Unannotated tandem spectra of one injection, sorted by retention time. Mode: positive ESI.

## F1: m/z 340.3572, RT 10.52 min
Big peaks: 338.3396,340.3563. Mid-size peaks: 296.2641. Small peaks: 112.1214,135.1175,149.1341,157.8450,282.0003,292.0790,299.3072.

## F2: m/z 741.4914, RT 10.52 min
Big peaks: 741.4907. Mid-size peaks: 262.1805,271.0744,371.2238,391.2147,472.9018,603.3588,617.3577,673.4453,739.4749.

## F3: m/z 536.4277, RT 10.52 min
Big peaks: 536.4276. Mid-size peaks: 523.4226. Small peaks: 144.0520,195.0969,353.0697,397.2984,497.3820,509.9513,520.5712,534.3303.

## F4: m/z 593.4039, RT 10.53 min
Big peaks: 138.0997,184.8868,245.1538,341.2063,525.2913,526.2920,573.4265,590.4208,591.3928,593.4005.

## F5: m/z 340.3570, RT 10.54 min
Big peaks: 338.3396,340.3553. Mid-size peaks: 130.1231,163.1442,167.1372,177.1507,284.2873,299.2034,303.2970,321.3192.

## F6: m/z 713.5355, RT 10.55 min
Big peaks: 711.4279,713.5310. Mid-size peaks: 183.8353,233.1140,240.2390,343.1817,380.2260,397.2758,710.4423,711.5494.

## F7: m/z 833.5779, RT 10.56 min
Big peaks: 833.5735. Mid-size peaks: 241.1034,257.0969,325.1948,373.1810,431.2779,447.2667,591.3499,592.3518,619.3820.

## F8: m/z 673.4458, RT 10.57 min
Big peaks: 673.4421. Mid-size peaks: 215.1065,257.0950,261.0985,371.2230,658.4467,670.4888,671.3791,671.4316,671.4897.

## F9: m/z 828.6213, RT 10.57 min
Big peaks: 299.2012,307.2606,323.2573,373.1801,387.2477,403.2372,591.3513,605.3640,661.4379,828.6120.

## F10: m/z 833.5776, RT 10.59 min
Big peaks: 833.5717. Mid-size peaks: 226.9550,241.1027,285.1289,329.1570,373.1855,387.2470,431.2751,591.3521,605.3715.

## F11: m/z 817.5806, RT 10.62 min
Big peaks: 817.5809. Mid-size peaks: 659.4115,815.5107. Small peaks: 345.2453,359.1622,441.3074,471.7846,535.5241,615.4856,815.0449.

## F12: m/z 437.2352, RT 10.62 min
Big peaks: 437.2368. Mid-size peaks: 168.9954,173.1422,252.8689,295.1897,320.8596,367.1956,395.3196,435.2114,435.3702.

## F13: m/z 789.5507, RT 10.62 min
Big peaks: 789.5463. Mid-size peaks: 197.0773,285.1265,329.1563,343.2189,359.2220,547.3257,548.3317,617.4046,787.4733.

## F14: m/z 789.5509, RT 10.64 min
Big peaks: 789.5473. Mid-size peaks: 197.0774,213.0735,241.1039,285.1275,329.1538,362.1984,387.2516,441.3003,547.3258.

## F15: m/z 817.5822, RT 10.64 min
Big peaks: 817.5796. Mid-size peaks: 815.5131. Small peaks: 441.2864,447.2740,555.4560,605.3605,689.4193,702.5640,814.4946,814.5653.

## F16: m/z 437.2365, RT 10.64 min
Big peaks: 437.2347. Mid-size peaks: 184.8870,199.1376,238.2170,241.0824,321.8683,344.3250,391.3012,434.3838,435.1723.

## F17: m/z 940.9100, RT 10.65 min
Big peaks: 522.5944,523.5989. Mid-size peaks: 173.1369,226.9472,430.9218,441.3015,520.5852,524.6000,907.5949,937.6447.

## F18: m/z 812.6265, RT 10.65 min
Big peaks: 226.9503,265.9583,307.2639,812.6219. Mid-size peaks: 109.1095,289.1375,346.2222,349.2024,441.2907,809.5752.

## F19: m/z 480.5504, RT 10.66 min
Big peaks: 441.2958,442.3022,480.5490. Mid-size peaks: 133.0846,477.3599,478.6827. Small peaks: 156.1765,207.1624,228.2715,287.8593.

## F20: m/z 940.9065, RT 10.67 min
Big peaks: 522.5944. Mid-size peaks: 226.9450,520.4654,523.5993,524.6040,936.6187,936.7505. Small peaks: 352.3183,438.4997,543.3401.

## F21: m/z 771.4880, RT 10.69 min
Big peaks: 226.9486,771.4847. Mid-size peaks: 158.9637,498.9027,566.8828,634.8718,746.9727,768.5529,768.6009,769.5089.

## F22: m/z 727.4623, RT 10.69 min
Big peaks: 727.4590. Mid-size peaks: 397.9074,437.2629,471.2655,630.4823,685.4354,686.4438,724.3917,725.4249,725.5018.

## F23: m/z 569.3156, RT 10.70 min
Big peaks: 362.9271,566.4445,569.3112. Mid-size peaks: 169.1401,226.9498,363.9188,430.9119,566.3182,566.6268,567.4459.

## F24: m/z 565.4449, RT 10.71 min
Big peaks: 565.4414. Mid-size peaks: 226.9483,362.9256. Small peaks: 256.2585,289.1845,518.4838,547.3341,562.3943,562.8866,563.4139.

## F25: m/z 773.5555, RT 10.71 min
Big peaks: 226.9481,771.4837,773.5507. Mid-size peaks: 149.0588,195.1217,267.1830,325.2259,430.9109,494.2218,498.8954.

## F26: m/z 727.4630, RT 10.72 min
Big peaks: 727.4584. Mid-size peaks: 145.0641,252.8682,285.1473,397.2920,485.3638,494.5817,520.5950,611.4618,685.4410.

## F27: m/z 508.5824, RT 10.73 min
Big peaks: 508.5786. Mid-size peaks: 441.2888. Small peaks: 184.1000,256.2961,270.3150,443.3432,468.3230,505.3011,506.3428,506.5751.

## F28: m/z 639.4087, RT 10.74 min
Big peaks: 639.4067. Mid-size peaks: 150.0907,162.0458,210.1811,236.1415,283.2569,399.2343,574.4249,636.4326,637.4474.

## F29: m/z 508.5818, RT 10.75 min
Big peaks: 508.5788. Small peaks: 256.3033,315.3026,437.2312,441.2986,442.3030,505.3514,505.3910,506.3176,506.9715.

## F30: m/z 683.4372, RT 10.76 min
Big peaks: 683.4362. Mid-size peaks: 156.1340,226.9470,227.0850,262.1777,400.1174,597.3401,641.3727,680.4672,681.4656.

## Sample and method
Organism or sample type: Cyanobacteria
Mass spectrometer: maXis
Preparation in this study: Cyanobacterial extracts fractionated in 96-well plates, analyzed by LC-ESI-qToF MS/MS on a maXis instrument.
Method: LC-ESI-qToF MS/MS, maXis
Study: Cyanobacteria
